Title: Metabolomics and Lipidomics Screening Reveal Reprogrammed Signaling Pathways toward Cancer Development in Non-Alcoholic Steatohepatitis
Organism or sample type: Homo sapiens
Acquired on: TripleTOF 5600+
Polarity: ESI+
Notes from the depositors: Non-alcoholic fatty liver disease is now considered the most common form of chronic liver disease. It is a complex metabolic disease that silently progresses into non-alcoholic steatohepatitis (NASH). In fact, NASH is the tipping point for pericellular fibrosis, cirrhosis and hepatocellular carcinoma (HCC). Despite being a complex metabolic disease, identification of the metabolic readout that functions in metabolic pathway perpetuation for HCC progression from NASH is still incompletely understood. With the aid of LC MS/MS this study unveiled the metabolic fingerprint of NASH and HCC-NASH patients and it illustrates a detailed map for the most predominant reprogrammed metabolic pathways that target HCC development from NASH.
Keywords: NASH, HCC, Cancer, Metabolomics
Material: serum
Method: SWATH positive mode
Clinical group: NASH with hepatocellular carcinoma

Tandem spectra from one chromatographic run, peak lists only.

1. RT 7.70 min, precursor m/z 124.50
118.0882 100
58.0660 75
73.0652 42
59.0499 41
65.0386 28
72.0818 21
59.0735 21
91.0562 20
70.0664 17
79.0553 15
77.0390 13
111.0728 12
121.0294 11
106.0658 11
67.0534 11
57.0726 10
81.0710 9
122.0946 8
114.0915 8
89.0590 8
116.0707 8
57.0335 8
93.0353 7
55.0549 7
72.9385 7
83.0476 6
119.0868 6
93.0687 6

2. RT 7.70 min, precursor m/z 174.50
149.0234 100
162.1136 86
73.0652 56
135.0441 52
135.1028 41
91.0544 41
163.0385 41
157.0938 33
170.0988 30
158.0967 26
103.0399 25
59.0504 25
105.0332 24
107.0841 24
172.1125 22
105.0712 21
171.1426 20
149.1203 19
95.0857 18
160.0922 18
151.1066 17
93.0715 17
120.0819 17
141.0796 17
84.9586 17
155.1021 16
134.0588 16
112.0756 16

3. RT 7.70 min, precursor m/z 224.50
100.0742 100
216.1581 73
217.1620 21
160.0956 12
205.1570 10
101.0773 8
149.0217 7
220.1781 5
70.0629 4
56.0484 4
219.1738 4
218.1642 3
134.0585 3
159.0639 3
165.0537 3
177.0535 2
188.0691 2
161.0949 2

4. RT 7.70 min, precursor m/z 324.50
303.1429 100
321.1446 89
301.1371 76
317.1165 69
289.1218 58
130.0685 57
133.0859 56
311.1744 48
305.1453 46
239.1527 45
197.9268 44
195.1226 43
89.0600 41
271.1162 38
265.1598 38
287.1555 38
306.1483 37
131.0817 37
283.1767 36
157.1017 35
299.1385 35
188.0892 34
315.1636 34
164.1088 34
174.9952 33
114.8939 32
315.1351 31
215.0973 30

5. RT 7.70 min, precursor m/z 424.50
415.2525 100
416.2571 37
133.0847 36
177.1110 22
89.0589 20
417.2561 10
371.2257 8
221.1374 8
327.1980 6
409.1810 5
419.7557 5
265.1643 5
420.2611 4
134.0885 3
185.1144 3
401.2552 3
309.1841 3
418.2601 3
419.2584 3
404.7476 3
86.0591 3
411.2162 2
397.2426 2
87.0434 2
131.0705 2
341.0210 2
283.1804 2

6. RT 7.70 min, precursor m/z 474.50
453.2067 100
455.2415 29
454.2134 26
456.2466 11
472.2728 10
467.1852 7
341.0150 5
445.1189 5
429.0866 5
469.1960 3
133.0853 3
459.2909 2

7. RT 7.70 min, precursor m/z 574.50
560.3301 100
543.3040 51
571.2737 45
565.2775 41
558.2528 31
561.3239 30
557.2564 25
562.3212 21
550.7628 20
569.2647 19
557.3209 18
551.2036 18
570.3562 18
544.3078 17
572.2803 17
550.3268 16
566.2874 16
555.3003 16
552.3263 14
550.2584 14
560.8090 14
558.7508 14
133.0850 14
559.2523 13
546.2164 12
523.2877 12
557.7164 11
563.3407 11

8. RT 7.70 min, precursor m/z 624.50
603.7891 100
604.2913 92
574.2916 44
604.7925 44
615.2852 43
614.7816 41
622.7678 35
445.2523 34
605.3024 31
610.1846 22
610.3551 21
611.1852 19
615.7849 17
612.3096 17
622.3608 15
612.1802 15
575.2915 14
544.2331 14
120.0811 14
562.2514 13
431.1548 13
403.1591 12
611.3353 12
284.0900 11
355.0645 11
620.3474 10
606.3228 9
602.3616 8

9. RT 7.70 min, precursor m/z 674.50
666.3735 100
649.3685 56
667.3929 48
657.2635 46
652.3510 45
668.4065 34
650.3717 29
642.3937 28
663.3649 26
659.2791 25
671.3441 23
641.8903 23
654.3738 22
429.0844 21
647.3458 20
672.2410 20
671.2603 19
658.3707 18
661.3329 18
641.3909 18
642.9050 18
660.3508 18
664.3914 17
672.3853 17
663.8834 16
665.3856 15
658.8593 15
649.9019 14

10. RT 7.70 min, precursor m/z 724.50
707.4141 100
685.4240 85
708.4173 43
705.3903 33
709.4171 33
721.3876 30
715.3893 30
701.3035 27
703.3176 25
710.4075 22
697.4304 21
716.3818 20
686.4214 19
712.3961 19
715.8883 18
716.1402 17
711.3924 15
698.4330 15
715.6459 15
722.3961 15
700.3871 14
717.2803 14
702.3592 14
704.3340 13
721.1569 13

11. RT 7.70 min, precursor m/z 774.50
753.4009 100
765.3997 82
767.4261 60
768.4355 45
769.4234 43
754.3895 40
755.4012 37
763.4272 33
752.4322 30
751.4399 28
766.4144 27
756.3868 26
759.2253 25
758.4295 23
750.4139 22
757.4497 22
770.4440 20
764.4621 20
760.2194 20
761.4929 18
758.2157 16
754.4654 16
727.4030 16
753.9659 16
289.9291 15
762.3915 15
760.8987 14
752.3295 14

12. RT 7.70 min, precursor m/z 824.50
818.4842 100
808.4908 74
809.4962 56
819.4865 49
796.5069 37
816.4677 37
794.4857 34
812.4139 31
811.4803 27
814.4470 25
805.4602 22
820.4861 21
798.4952 21
792.4687 20
810.4764 20
818.3787 19
804.4981 17
811.3038 17
806.5227 16
804.9904 16
814.3508 14
808.3922 14
806.4747 14
810.4313 14
753.4681 13
809.0184 13
645.3546 13
821.4482 12

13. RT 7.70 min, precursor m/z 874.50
860.4856 100
861.4781 56
864.4684 38
838.5079 30
854.5043 25
862.4921 23
863.4861 19
855.5157 16
853.4886 16
839.5108 16
869.3602 14
866.4832 13
859.9422 13
865.4741 13
836.5033 13
850.4854 12
852.5393 11
851.4425 11
874.4921 11
870.3759 10
818.4692 10
840.5125 10
860.8683 9
868.8621 9
861.3871 8
274.0937 7
851.3761 7
862.4075 7

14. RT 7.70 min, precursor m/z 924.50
906.4969 100
908.5018 76
909.5037 58
905.5423 48
921.5220 46
920.5077 44
903.4428 38
904.4722 34
912.4589 32
905.4896 31
914.5492 25
910.4846 25
919.8407 25
910.2844 24
903.3951 24
911.4790 22
904.4255 22
902.5012 22
913.4669 21
907.4933 21
907.5528 21
920.1686 20
921.9802 20
917.5186 20
919.5176 17
908.3610 17
897.5227 17
903.7786 17

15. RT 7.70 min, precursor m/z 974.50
971.5342 100
953.5165 81
953.8428 81
954.1810 63
954.5147 56
972.5431 56
967.8568 50
967.1813 50
961.5206 46
967.5256 44
968.1871 43
966.4971 42
961.1790 40
949.5747 34
968.5190 33
954.8491 31
960.8378 25
966.1651 24
965.5785 23
961.8381 23
962.1897 23
959.5473 22
950.5831 21
966.8391 21
968.8419 20
960.5376 19
962.5618 15
964.5740 14

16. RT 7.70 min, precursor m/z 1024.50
1020.5118 100
1021.5159 61
1003.5461 57
1005.5471 55
1006.5356 39
1004.5370 37
1001.5612 22
1015.5692 19
1022.5361 16
1007.5995 13
1002.5551 13
1001.1454 12
1019.5863 12
1011.1613 12
1007.5013 11
1014.5066 11
1024.5071 10
1018.5664 10
1008.5100 9
1005.1393 8
961.1888 8
1012.4736 7
1022.4087 7
1011.4802 7
1003.0120 7
1016.4620 7
1009.5421 7
1013.4854 6

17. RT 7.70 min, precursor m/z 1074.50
869.3398 100
740.2863 94
1070.6031 64
870.3441 53
1058.5261 47
1072.6249 46
1071.6206 45
741.2915 45
1060.6531 41
852.3070 41
1056.6096 39
926.3555 36
1054.5851 35
1072.4698 29
1061.6638 27
595.2412 23
112.8958 22
851.3284 22
611.2494 20
1064.4844 19
1059.5068 19
869.2691 19
1065.0439 18
1053.6541 18
871.3427 17
824.2957 17
1060.4126 17
1057.3612 17

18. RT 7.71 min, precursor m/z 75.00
59.0500 100
60.0524 17
69.0449 17
61.0347 17
53.0035 10
60.0803 9
53.0390 8
70.0599 8
73.0630 7
55.0559 7
56.0507 4
51.0247 3
58.0601 3
67.0553 3

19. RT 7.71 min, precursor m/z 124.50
118.0855 100
58.0646 57
59.0473 37
73.0646 33
59.0716 22
65.0377 19
121.0307 17
77.0366 16
72.0806 15
70.0648 11
91.0524 11
122.0978 11
79.0526 10
105.0378 10
55.0535 9
111.0838 9
69.0692 8
81.0671 8
93.0704 8
106.0678 8
78.0358 7
109.0662 7
60.0506 7
56.0499 6
89.0606 6
119.0882 6
107.0471 6
114.0658 6

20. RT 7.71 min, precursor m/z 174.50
149.0251 100
162.1131 86
135.0435 67
157.0878 36
163.1251 35
73.0647 34
91.0538 34
105.0693 33
93.0692 25
136.0466 25
120.0833 24
77.0387 24
172.1081 23
137.1004 22
133.0672 22
158.0938 21
95.0852 21
163.0421 21
116.0653 21
115.0555 21
170.0963 20
134.0626 20
59.0513 20
119.0842 20
103.0450 19
131.0844 18
148.1168 18
84.9596 17

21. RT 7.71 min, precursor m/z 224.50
100.0762 100
216.1599 63
217.1637 12
101.0788 8
149.0230 7
160.0957 7
205.1590 7
70.0648 6
56.0493 4
72.0808 3
220.1799 2
134.0602 2

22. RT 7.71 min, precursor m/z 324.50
301.1370 100
133.0861 71
321.1508 51
303.1362 49
311.1914 46
317.1164 44
319.1280 42
305.1489 41
289.1205 34
241.1169 32
130.0636 30
197.9256 27
313.1222 27
239.1454 26
199.1671 25
307.1662 25
314.1750 25
228.0995 24
89.0596 24
273.1337 24
151.0938 24
195.1182 24
112.8953 23
292.1917 23
243.1497 22
177.1095 22
217.1004 21
312.1520 21

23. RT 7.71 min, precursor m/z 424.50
415.2522 100
133.0844 44
416.2583 33
177.1109 22
89.0585 21
417.2545 9
221.1357 9
371.2299 5
327.2027 5
409.1806 5
309.1868 5
265.1632 4
131.0688 4
420.2601 4
87.0430 4
401.2542 3
86.0588 3
175.0978 3
134.0876 3
402.2356 3
419.7570 3
411.2148 3
178.1139 3
207.0311 2
103.0385 2
261.1608 2
419.2608 2
283.1727 2

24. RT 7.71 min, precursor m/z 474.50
453.2089 100
454.2146 38
455.2409 37
472.2728 12
467.1881 8
456.2433 8
341.0169 6
445.1132 4
459.2971 4
133.0859 3
469.2033 3
429.0893 3
451.2165 2
462.2888 2

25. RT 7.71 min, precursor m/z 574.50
560.3326 100
557.2553 72
571.2709 64
543.3035 54
558.2470 48
561.3231 45
565.2867 45
550.7696 34
551.2227 31
553.2243 29
559.2764 27
570.3722 22
569.2341 22
562.3282 22
557.3293 21
565.1934 21
566.3018 20
560.8087 19
572.3541 19
546.2289 19
555.2768 18
564.3318 17
550.3165 17
558.7483 16
572.2685 15
550.2665 15
552.3264 15
569.8148 14

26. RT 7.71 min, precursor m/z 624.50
604.2913 100
614.7822 70
603.7899 64
574.2939 52
445.2506 51
615.2803 50
604.7930 36
622.7702 36
431.1543 21
615.7840 20
403.1603 20
575.2978 19
284.0867 19
605.2963 19
544.2378 17
302.0982 16
120.0795 15
562.2502 13
446.2547 12
616.2853 12
421.1700 11
175.1171 10
610.3293 9
605.7827 8
449.1668 8
404.1610 8
516.2435 7
534.2565 7

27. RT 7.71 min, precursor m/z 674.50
652.7380 100
666.3754 96
653.2328 63
657.2751 60
671.3463 58
659.2869 58
649.3657 52
667.4054 51
668.3803 51
663.3762 49
671.7208 44
658.3289 41
663.7276 39
652.3615 37
656.3306 33
653.3936 33
653.7444 31
655.7371 30
672.3396 29
667.2544 28
656.2354 27
664.3763 27
654.3148 27
650.3706 25
660.7197 25
672.2215 24
661.2233 22
664.2351 21

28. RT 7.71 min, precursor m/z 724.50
707.4078 100
708.4148 58
721.3899 35
709.4222 35
685.4194 33
701.2966 31
715.3893 21
715.6413 19
711.3965 19
710.4001 18
716.3861 17
702.3062 16
645.3210 16
715.8873 16
603.7889 15
716.2833 14
614.7897 14
717.2936 13
604.2872 13
703.3010 12
704.9216 12
704.3896 12
615.2790 11
705.3926 11
720.3819 11
712.3852 11
722.4075 10
709.9017 10

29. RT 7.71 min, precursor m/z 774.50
768.8558 100
769.3535 99
753.3997 91
767.4145 88
765.4105 72
758.4233 52
754.4021 47
751.4101 44
768.4136 41
769.8610 40
752.4200 40
759.2389 28
766.4078 25
763.4314 25
760.4297 25
759.4378 24
757.4401 23
758.2175 22
750.4547 21
755.4042 20
756.4334 19
645.3353 18
761.3190 17
762.3559 17
760.2238 17
727.4426 16
772.4265 16
770.3658 15

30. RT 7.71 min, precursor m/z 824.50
818.4857 100
808.5016 40
816.4716 31
819.4891 26
809.5013 25
820.4996 22
807.4248 20
806.4940 19
822.8690 18
820.3730 17
805.4298 17
817.4838 16
819.3747 16
811.4639 15
809.0129 15
753.4614 15
821.4661 15
814.8738 15
804.4622 14
813.4402 14
821.3702 14
810.5067 14
803.9266 13
812.4678 13
810.3686 13
803.3947 13
803.3412 13
822.4481 12

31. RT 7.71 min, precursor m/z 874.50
860.4904 100
861.4974 50
864.4743 42
854.5038 40
862.4775 32
851.4469 26
838.5051 23
865.4641 21
839.5148 17
866.4911 15
868.5263 14
861.3823 14
855.5161 14
860.8674 13
852.4992 12
850.4677 12
853.4645 12
869.5119 11
850.8854 11
859.9480 10
274.0960 9
874.4958 9
868.8586 9
869.3630 9
852.5528 9
869.3203 8
856.4780 8
860.0115 8

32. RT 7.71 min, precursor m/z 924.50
905.4866 100
908.4763 77
906.4771 76
909.4904 53
903.4512 40
910.4718 36
922.9085 36
919.5503 34
921.5308 32
909.3231 30
911.4675 30
907.5182 30
904.1789 28
912.5126 26
920.5831 25
922.4710 24
908.1707 24
904.9434 23
921.9843 23
904.4677 23
906.9685 21
921.4578 20
906.2352 20
907.4564 17
901.4750 17
913.7587 17
907.2729 17
905.9463 17

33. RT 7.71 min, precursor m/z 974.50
954.1808 100
971.5548 85
953.8464 79
961.5116 75
953.5157 64
972.5557 59
968.5093 58
967.1759 56
967.5300 56
967.8600 52
954.5150 51
974.5057 49
960.8380 44
961.1843 40
966.4995 39
968.1872 38
961.8473 33
966.8354 31
950.5806 30
954.8505 25
968.8359 25
965.5726 25
962.1835 23
969.1642 22
969.5135 21
972.8611 16
966.1627 15
959.5563 14

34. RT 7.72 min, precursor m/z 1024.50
1020.5153 100
1021.5172 52
1022.5194 18
1005.5434 8
1003.5314 8
1006.5449 4
1004.5405 4
1007.5192 3
1019.5792 2
1008.5124 2

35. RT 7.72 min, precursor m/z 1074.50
1058.4713 100
869.3306 63
1059.4758 61
1060.5015 46
740.2991 42
927.3546 35
1061.6598 33
1072.6038 29
870.3309 28
926.3418 27
1060.6465 26
1057.6194 26
971.5688 23
1053.6040 22
741.2834 22
1056.6250 21
1058.5706 21
1070.5779 18
1020.5222 18
1071.6033 17
1054.4728 17
1059.6378 17
1057.3969 16
611.2509 16
824.2915 16
871.3444 15
1056.2963 15
1062.4280 14

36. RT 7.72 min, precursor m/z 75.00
59.0504 100
69.0445 14
61.0358 12
72.0811 9
73.0678 7
60.0791 7
55.0543 5
53.0021 5
58.0659 5
56.0493 4
53.0401 4
60.0611 3
60.0505 3
51.0232 3
70.0385 3
65.0395 3
58.0348 2
72.0434 2

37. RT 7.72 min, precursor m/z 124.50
118.0854 100
58.0645 81
59.0485 41
73.0636 34
65.0370 23
121.0320 22
59.0727 20
70.0643 16
114.0922 15
72.0804 15
79.0552 13
77.0363 13
120.0807 13
56.0509 12
119.0885 12
55.0535 12
108.0809 12
106.0664 11
91.0533 10
122.0949 10
93.0586 10
84.0438 8
109.0081 8
107.0727 7
86.0625 7
67.0498 7
109.0787 7
103.0564 6

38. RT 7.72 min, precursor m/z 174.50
162.1101 100
149.0225 82
163.1193 52
163.0396 49
135.0433 44
115.0594 40
79.0532 36
133.0636 34
67.0528 34
164.0923 33
73.0642 32
135.0974 30
120.0820 27
107.0835 26
59.0483 26
117.0669 25
143.0777 25
103.0419 25
130.0850 24
158.0974 24
55.0535 23
77.0381 22
91.0533 22
154.0690 22
105.0692 20
128.0605 20
65.0393 19
95.0514 19

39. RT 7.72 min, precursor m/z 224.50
100.0748 100
216.1590 70
217.1618 14
160.0950 9
149.0229 8
205.1615 7
101.0779 7
70.0651 5
56.0497 4
220.1810 4
134.0594 3
161.0962 3
165.0575 3
218.1664 3
72.0804 3
217.1111 2
91.0534 2
206.1603 2
173.0865 2

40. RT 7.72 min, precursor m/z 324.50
301.1444 100
303.1395 88
321.1382 73
305.1523 70
311.1806 69
130.0639 66
133.0887 63
317.1167 60
289.1181 51
304.0959 46
217.0969 41
311.1164 40
287.1514 40
111.1188 40
89.0613 39
197.9281 39
314.1746 38
287.0924 36
249.1556 35
195.1207 35
316.2401 34
315.2163 31
319.1648 30
269.1572 29
215.0939 29
319.1202 28
311.2099 28
283.1763 27

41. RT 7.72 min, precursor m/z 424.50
415.2580 100
133.0876 41
416.2617 34
177.1146 21
89.0613 20
417.2621 8
371.2333 6
327.2038 6
409.1886 6
221.1439 5
419.7615 5
265.1665 4
420.2596 4
418.2629 4
419.2689 4
411.2120 3
401.2554 3
131.0717 3
134.0911 3
221.0877 3
178.1169 3
87.0445 3
175.1000 2
239.1533 2
86.0606 2
309.1956 2
295.1125 2
149.0252 2

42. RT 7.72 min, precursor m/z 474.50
453.2133 100
455.2440 34
454.2169 26
467.1893 10
472.2773 10
341.0201 7
456.2497 7
445.1213 6
429.0923 5
469.1979 3
451.2161 3
460.2441 3
457.2453 3
133.0868 3
459.3011 3
86.0603 2
342.0223 2
462.2895 2
221.0875 2
446.1170 2
147.0680 2
456.2122 2
468.1998 2

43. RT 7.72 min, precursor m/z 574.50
560.3244 100
565.2823 55
543.2961 51
571.2669 47
557.2512 47
551.2167 38
558.2493 36
561.3226 33
550.7606 31
570.3384 27
550.2806 22
558.7501 22
559.2489 20
555.2736 20
553.2260 20
557.3293 19
552.2252 18
564.3306 17
558.3291 16
572.3421 14
569.2386 14
567.3123 14
557.7980 14
133.0848 13
562.3141 13
556.3434 13
554.3141 11
544.3060 11

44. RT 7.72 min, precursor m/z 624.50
604.7988 100
614.7873 73
615.2873 54
574.2977 50
445.2558 46
603.7941 44
604.2951 41
622.7745 36
615.7895 29
431.1595 19
403.1656 19
575.3026 17
544.2456 17
284.0910 15
302.1020 15
616.2869 15
605.3010 15
120.0825 14
562.2573 13
446.2583 13
421.1758 10
175.1208 9
449.1702 8
516.2498 8
605.7949 7
534.2586 7
545.2466 7
595.2941 7

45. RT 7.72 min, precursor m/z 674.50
645.3387 100
652.7421 61
666.3811 49
668.3903 46
445.2543 42
574.2950 40
646.3345 38
667.4196 34
653.2432 33
657.2735 33
653.7480 33
663.3723 31
652.3665 30
664.2303 28
655.7469 23
659.2830 23
654.3652 23
660.7312 23
649.3748 22
671.3555 22
663.7298 19
446.1534 18
593.2189 17

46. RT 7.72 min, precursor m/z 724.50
707.4146 100
685.4338 48
708.4260 39
710.4081 38
701.2990 32
709.4319 30
711.4346 28
703.3265 26
712.4115 25
686.4340 23
721.3957 23
715.8926 21
713.7764 21
715.3929 20
705.7900 20
614.7889 19
717.3040 18
645.3353 17
705.3961 17
603.7971 17
715.3466 16
703.8998 16
604.2922 15
715.6466 15
716.4038 14
683.2115 14
706.8030 14
615.2867 14

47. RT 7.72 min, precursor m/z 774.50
768.8549 100
769.3564 96
769.8582 44
758.4182 20
770.3594 18
645.3313 16
765.4050 9
445.2542 8
574.2976 7
759.4170 7
646.3345 6
766.4083 5
753.3970 5
760.3691 5
768.4377 5
767.4111 4
759.8480 4
770.8560 4
751.4281 4
460.1688 3
675.8207 3
760.8466 3
614.2160 3
754.3888 3
771.3452 3
761.3674 3
763.3579 3
686.8095 3

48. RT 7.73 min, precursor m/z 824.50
808.4993 100
614.7839 77
818.4714 68
810.4946 61
809.5008 58
603.7997 53
615.2830 45
796.4969 44
819.4868 43
814.3707 42
622.7723 41
816.4435 36
817.8179 35
806.8015 35
794.4840 35
820.5024 31
633.7699 30
623.2676 30
807.8174 30
792.4830 29
802.4350 28
795.4601 26
813.4765 25
604.2945 25
634.2740 25
797.4953 24
811.4813 24
445.2502 23

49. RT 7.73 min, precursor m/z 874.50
860.4893 100
864.4706 53
854.5031 38
862.4825 32
861.4849 31
851.4188 29
852.4977 27
865.4772 23
839.4962 21
838.5148 19
867.3401 18
868.5136 18
874.4931 16
850.8643 14
869.3565 13
856.5054 11
872.4302 11
868.3983 11
852.3527 10
863.5336 10
855.4860 10
866.3862 9
859.9415 9
853.5078 9
274.0911 8
860.8688 8
866.4951 8
856.3845 8

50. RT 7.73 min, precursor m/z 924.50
905.5005 100
908.4814 70
906.4765 62
909.5060 45
603.5312 44
903.4640 35
604.5414 32
919.4795 29
910.4644 29
605.5502 28
922.4979 28
920.5066 27
915.4329 26
902.5005 25
904.5016 24
907.4977 24
601.5206 21
918.4828 21
906.5617 20
914.8946 19
903.9630 18
901.4916 18
906.9951 17
911.4234 17
904.6923 17
921.5089 16
768.8819 15
606.5595 15

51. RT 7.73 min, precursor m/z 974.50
971.5595 100
953.5087 96
954.1857 87
953.8500 79
961.5118 66
972.5558 58
967.1803 57
954.5132 55
967.5289 49
961.1813 45
968.5110 41
966.5110 40
968.1965 39
966.8404 38
967.8666 36
961.8475 34
960.8452 31
959.5692 31
968.8569 28
966.1726 24
965.5735 23
954.8508 22
960.5430 22
962.1849 20
950.5842 18
969.5074 18
969.1792 16
949.5974 16
